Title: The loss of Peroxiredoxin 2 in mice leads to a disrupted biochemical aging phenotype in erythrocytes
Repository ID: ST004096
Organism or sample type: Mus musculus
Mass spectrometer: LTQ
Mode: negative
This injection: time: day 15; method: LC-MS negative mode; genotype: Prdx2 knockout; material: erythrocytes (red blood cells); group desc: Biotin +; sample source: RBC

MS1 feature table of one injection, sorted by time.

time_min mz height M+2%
5.08 543.7 1.0e3 -
5.08 554.4 1.0e3 -
5.08 482.5 9.2e2 -
5.09 122.3 1.1e4 -
5.09 648.1 2.0e3 -
5.09 845.7 1.1e3 -
5.09 265.4 5.8e3 -
5.09 434.2 1.4e3 -
5.09 578.4 1.3e3 -
5.09 289.3 1.2e3 -
5.09 717.9 1.1e3 -
5.09 754.3 1.0e3 -
5.09 360.5 9.5e2 -
5.10 377.1 9.8e3 -
5.10 274.0 9.5e3 -
5.10 275.0 4.9e3 -
5.10 336.0 4.5e3 -
5.10 207.2 3.6e3 -
5.10 309.2 3.0e3 -
5.10 350.2 2.0e3 -
5.10 322.8 1.5e3 -
5.10 405.3 1.1e3 -
5.10 592.7 1.0e3 -
5.10 486.5 9.2e2 -
5.11 334.9 1.1e4 -
5.11 206.3 1.1e4 -
5.11 315.4 6.3e3 -
5.11 348.3 4.9e3 -
5.11 373.3 3.3e3 -
5.11 344.3 2.9e3 -
5.11 424.3 2.4e3 -
5.11 425.3 2.3e3 -
5.11 442.4 1.5e3 -
5.11 436.2 1.4e3 -
5.11 677.2 1.0e3 -
5.11 335.2 1.1e4 -
5.11 361.0 4.2e3 -
5.11 142.2 3.0e3 -
5.11 833.0 2.8e3 -
5.11 366.4 2.3e3 -
